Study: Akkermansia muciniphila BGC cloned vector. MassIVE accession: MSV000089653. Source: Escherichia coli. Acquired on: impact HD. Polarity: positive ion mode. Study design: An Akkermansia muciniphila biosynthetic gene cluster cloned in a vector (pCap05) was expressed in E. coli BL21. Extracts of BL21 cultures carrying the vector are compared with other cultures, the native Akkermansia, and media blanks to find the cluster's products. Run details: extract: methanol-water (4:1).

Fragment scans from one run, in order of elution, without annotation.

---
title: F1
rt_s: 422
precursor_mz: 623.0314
mass_to_charge: [623.032, 540.005, 477.989, 558.016, 475.994, 393.971, 455.986, 413.979, 415.973, 331.953, 541.008, 351.959, 289.944, 457.984]
rel_int: [1000, 910, 353, 320, 185, 168, 166, 121, 121, 100, 81, 78, 59, 53]

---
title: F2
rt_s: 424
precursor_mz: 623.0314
mass_to_charge: [623.032, 540.005, 477.990, 558.017, 393.969, 475.993, 455.988, 413.977, 541.009, 415.971, 331.954, 351.959, 289.943, 457.983]
rel_int: [1000, 895, 313, 290, 223, 221, 179, 131, 107, 105, 85, 66, 52, 50]

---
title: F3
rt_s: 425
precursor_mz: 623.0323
mass_to_charge: [623.031, 540.006, 558.017, 477.989, 393.969, 475.992, 455.988, 413.976, 415.973, 541.008, 331.952, 351.960, 457.981, 289.942]
rel_int: [1000, 843, 344, 340, 166, 157, 151, 127, 119, 110, 88, 66, 55, 50]

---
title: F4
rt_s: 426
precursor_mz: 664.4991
mass_to_charge: [523.474, 524.478, 268.261, 521.456, 299.257, 525.479, 95.088, 85.102, 225.259, 111.116, 109.102, 225.215, 141.167, 285.238]
rel_int: [1000, 418, 150, 122, 92, 83, 63, 61, 50, 42, 39, 37, 35, 32]

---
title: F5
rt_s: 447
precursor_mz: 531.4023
mass_to_charge: [105.000, 73.030, 123.016, 169.195, 345.208, 273.188]
rel_int: [1000, 138, 74, 70, 70, 69]

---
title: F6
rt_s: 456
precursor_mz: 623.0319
mass_to_charge: [540.006, 623.031, 477.990, 558.017, 475.992, 393.970, 541.008, 415.970, 455.986, 413.976, 351.959, 331.952, 559.018, 478.987]
rel_int: [1000, 1000, 374, 336, 252, 245, 132, 131, 130, 129, 111, 88, 66, 66]

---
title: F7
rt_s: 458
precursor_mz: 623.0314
mass_to_charge: [540.005, 623.033, 477.988, 558.015, 393.969, 475.994, 455.988, 541.015, 415.971, 413.979, 331.953, 351.962, 620.444, 291.939]
rel_int: [1000, 948, 395, 307, 223, 214, 174, 150, 149, 130, 120, 78, 71, 68]

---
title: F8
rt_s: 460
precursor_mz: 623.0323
mass_to_charge: [623.033, 540.006, 477.990, 558.016, 475.995, 393.971, 455.986, 331.952, 413.977, 541.009, 415.972, 289.941, 353.960, 125.991]
rel_int: [1000, 886, 322, 255, 223, 196, 175, 105, 104, 103, 77, 71, 64, 56]

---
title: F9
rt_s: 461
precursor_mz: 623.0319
mass_to_charge: [623.032, 540.006, 477.989, 558.017, 475.993, 393.972, 455.984, 413.978, 541.007, 415.974, 331.952, 620.440, 395.973, 289.945]
rel_int: [1000, 906, 289, 261, 178, 143, 133, 122, 114, 87, 72, 57, 57, 56]

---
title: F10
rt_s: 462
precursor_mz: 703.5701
mass_to_charge: [184.074, 703.564, 565.519, 335.219, 563.507, 566.523, 564.509, 185.077, 537.523, 310.315, 186.077, 151.150]
rel_int: [1000, 332, 287, 283, 176, 112, 53, 50, 39, 35, 32, 31]

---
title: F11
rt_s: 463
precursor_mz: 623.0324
mass_to_charge: [623.033, 540.006, 477.987, 558.016, 475.991, 393.973, 455.984, 415.973, 413.974, 331.951, 541.012, 289.942, 351.962, 269.936]
rel_int: [1000, 907, 257, 251, 218, 191, 153, 121, 108, 105, 99, 65, 64, 55]

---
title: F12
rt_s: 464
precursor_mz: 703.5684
mass_to_charge: [184.072, 703.566, 335.219, 565.518, 563.501, 566.516, 564.507, 185.077, 336.222, 109.101, 561.492, 701.564, 97.103]
rel_int: [1000, 515, 502, 353, 230, 137, 83, 73, 68, 61, 50, 48, 42]

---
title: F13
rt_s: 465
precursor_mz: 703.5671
mass_to_charge: [184.074, 703.564, 335.218, 565.517, 563.503, 185.076, 566.527, 564.511, 561.500, 95.087, 164.008, 97.102, 336.222, 268.261]
rel_int: [1000, 621, 415, 274, 138, 86, 84, 54, 52, 44, 44, 43, 41, 40]

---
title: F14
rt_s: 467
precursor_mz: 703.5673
mass_to_charge: [184.074, 703.563, 335.219, 565.521, 563.502, 566.521, 564.505, 701.531, 336.216, 333.206, 95.087, 299.259]
rel_int: [1000, 582, 537, 308, 178, 159, 105, 92, 67, 53, 46, 38]

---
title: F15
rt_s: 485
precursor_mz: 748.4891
mass_to_charge: [748.489, 492.248, 185.988, 167.980, 427.219, 164.008, 705.454, 301.213, 176.065, 124.936, 415.224]
rel_int: [1000, 93, 62, 56, 56, 45, 44, 42, 36, 36, 34]

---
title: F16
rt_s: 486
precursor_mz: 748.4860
mass_to_charge: [748.487, 167.979, 427.223, 415.219, 492.251, 705.443, 313.215, 185.982]
rel_int: [1000, 102, 100, 74, 65, 49, 44, 41]

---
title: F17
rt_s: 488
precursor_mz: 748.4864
mass_to_charge: [748.488, 427.221, 167.979, 492.246, 185.991, 480.247, 705.435, 415.219, 401.213]
rel_int: [1000, 93, 89, 84, 70, 45, 40, 39, 26]

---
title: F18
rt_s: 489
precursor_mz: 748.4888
mass_to_charge: [748.487, 427.220, 492.247, 167.981, 313.211, 301.213, 480.243, 705.441, 415.226, 195.008, 466.229, 493.246, 710.383]
rel_int: [1000, 77, 76, 55, 52, 48, 46, 39, 31, 30, 30, 28, 26]

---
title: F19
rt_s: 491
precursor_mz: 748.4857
mass_to_charge: [748.487, 167.979, 492.248, 427.226, 705.448, 415.223, 480.246, 493.246, 185.992, 195.007, 470.261, 709.385, 301.215]
rel_int: [1000, 144, 81, 74, 57, 52, 52, 44, 33, 30, 30, 29, 28]

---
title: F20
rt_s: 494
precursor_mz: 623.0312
mass_to_charge: [623.035, 540.005, 558.018, 477.992, 455.998, 393.971, 475.991, 415.971, 413.972, 351.955, 541.015, 457.983, 475.948, 309.948]
rel_int: [1000, 970, 394, 254, 211, 203, 149, 128, 109, 96, 95, 79, 70, 60]

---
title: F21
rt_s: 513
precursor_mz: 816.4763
mass_to_charge: [748.489, 749.493, 750.500, 492.246, 734.485, 167.981]
rel_int: [1000, 426, 142, 90, 55, 53]

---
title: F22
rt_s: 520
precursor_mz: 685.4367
mass_to_charge: [685.438]
rel_int: [1000]

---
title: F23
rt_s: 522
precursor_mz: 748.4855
mass_to_charge: [748.487, 709.382, 167.980, 711.378, 710.375, 301.211, 185.991, 313.211, 427.220, 492.245, 480.248, 712.391, 415.214, 449.208]
rel_int: [1000, 275, 115, 104, 97, 74, 58, 52, 49, 43, 41, 32, 31, 24]

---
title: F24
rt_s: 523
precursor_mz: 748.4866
mass_to_charge: [748.485, 709.383, 427.225, 167.981, 710.384, 492.249, 480.249, 711.377, 415.226, 185.992, 745.530, 301.207, 705.442, 120.966]
rel_int: [1000, 205, 161, 105, 94, 82, 72, 54, 53, 51, 36, 28, 27, 23]

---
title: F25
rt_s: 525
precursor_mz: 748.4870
mass_to_charge: [748.487, 709.378, 167.979, 427.227, 711.371, 185.990, 492.244, 710.389, 301.210, 313.212, 493.253, 480.250, 705.439, 709.476]
rel_int: [1000, 105, 98, 76, 73, 70, 69, 56, 51, 38, 38, 37, 37, 32]

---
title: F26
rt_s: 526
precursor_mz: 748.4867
mass_to_charge: [748.486, 427.219, 167.980, 709.383, 301.214, 492.246, 185.990, 415.220, 480.238, 705.443, 493.249, 711.379, 710.379, 416.224]
rel_int: [1000, 125, 119, 108, 73, 72, 46, 40, 37, 35, 34, 34, 33, 23]

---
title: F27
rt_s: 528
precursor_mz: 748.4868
mass_to_charge: [748.486, 167.980, 709.380, 492.239, 427.226, 164.009, 301.210, 185.991, 710.380, 313.214, 415.225, 705.441, 449.198, 493.247]
rel_int: [1000, 117, 95, 91, 65, 51, 49, 45, 38, 37, 27, 24, 23, 23]

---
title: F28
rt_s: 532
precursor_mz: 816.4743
mass_to_charge: [748.487, 749.491, 750.493, 492.249, 167.980, 751.489]
rel_int: [1000, 534, 107, 87, 54, 53]

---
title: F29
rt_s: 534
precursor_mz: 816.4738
mass_to_charge: [748.488, 749.489, 750.499, 427.227, 437.198, 734.469]
rel_int: [1000, 494, 243, 52, 51, 51]

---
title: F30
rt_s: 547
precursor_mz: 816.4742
mass_to_charge: [748.486, 749.493, 750.495, 751.491, 492.242, 167.982, 427.223, 185.995]
rel_int: [1000, 452, 135, 45, 45, 37, 30, 23]

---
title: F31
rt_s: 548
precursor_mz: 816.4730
mass_to_charge: [748.487, 749.489, 750.495, 226.951, 185.991, 492.250, 167.979, 427.223, 751.511]
rel_int: [1000, 345, 116, 55, 36, 36, 30, 25, 23]

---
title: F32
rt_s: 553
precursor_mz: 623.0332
mass_to_charge: [623.032, 540.006, 477.989, 558.017, 455.988, 393.971, 475.992, 415.972, 541.013, 413.977, 351.959, 331.954, 289.942, 371.976]
rel_int: [1000, 880, 386, 289, 199, 154, 136, 133, 112, 111, 99, 75, 71, 56]

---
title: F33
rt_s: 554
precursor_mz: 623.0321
mass_to_charge: [623.031, 540.006, 477.989, 558.017, 393.971, 475.994, 455.987, 331.956, 415.974, 413.975, 541.013, 351.960, 329.958, 478.995]
rel_int: [1000, 888, 337, 280, 207, 193, 150, 133, 121, 104, 97, 80, 61, 51]

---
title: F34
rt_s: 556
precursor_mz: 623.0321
mass_to_charge: [623.032, 540.005, 477.989, 558.018, 475.992, 455.987, 393.971, 413.976, 415.972, 541.008, 331.954, 351.958, 289.942, 457.983]
rel_int: [1000, 839, 366, 258, 181, 167, 165, 144, 106, 102, 94, 56, 55, 48]

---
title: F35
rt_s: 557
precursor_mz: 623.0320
mass_to_charge: [623.033, 540.007, 477.990, 558.016, 393.972, 455.988, 475.993, 415.973, 413.977, 541.006, 331.954, 351.959, 289.943, 287.948]
rel_int: [1000, 919, 331, 287, 221, 186, 182, 137, 115, 108, 97, 87, 63, 55]

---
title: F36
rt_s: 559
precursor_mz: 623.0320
mass_to_charge: [623.032, 540.005, 477.989, 558.017, 393.970, 475.993, 455.988, 413.979, 331.955, 415.973, 541.008, 351.960, 289.944, 287.947]
rel_int: [1000, 854, 333, 280, 214, 192, 155, 119, 115, 109, 90, 83, 69, 52]

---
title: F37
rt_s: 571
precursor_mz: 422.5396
mass_to_charge: [131.001, 149.011, 167.022, 376.517, 328.495]
rel_int: [1000, 760, 356, 227, 177]

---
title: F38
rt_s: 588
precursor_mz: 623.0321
mass_to_charge: [623.032, 540.006, 477.988, 558.017, 475.994, 393.970, 455.988, 415.973, 413.976, 331.953, 541.009, 351.961, 289.943, 478.986]
rel_int: [1000, 908, 380, 281, 213, 185, 153, 143, 137, 99, 97, 76, 55, 52]

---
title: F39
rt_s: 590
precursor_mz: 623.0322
mass_to_charge: [623.032, 540.006, 477.989, 558.017, 475.993, 393.970, 455.987, 413.976, 415.971, 331.953, 541.007, 351.960, 457.983, 289.945]
rel_int: [1000, 903, 276, 276, 198, 190, 147, 131, 129, 101, 97, 86, 57, 52]

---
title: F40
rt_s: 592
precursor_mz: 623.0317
mass_to_charge: [623.032, 540.005, 477.989, 558.016, 393.971, 475.994, 455.986, 415.972, 413.975, 541.008, 331.954, 351.960, 289.943, 353.955]
rel_int: [1000, 960, 338, 314, 212, 210, 187, 117, 110, 99, 95, 68, 54, 45]

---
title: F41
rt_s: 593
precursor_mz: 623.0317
mass_to_charge: [623.032, 540.005, 477.989, 558.016, 393.970, 455.988, 475.993, 415.973, 413.977, 331.952, 541.009, 351.961, 289.944, 457.985]
rel_int: [1000, 853, 341, 294, 201, 195, 178, 119, 109, 105, 105, 69, 61, 46]

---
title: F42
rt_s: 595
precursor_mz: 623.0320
mass_to_charge: [623.032, 540.006, 477.989, 558.016, 475.993, 393.970, 455.987, 415.972, 413.976, 541.008, 331.955, 351.960, 457.980, 289.944]
rel_int: [1000, 892, 366, 310, 211, 191, 172, 143, 127, 121, 118, 67, 52, 51]
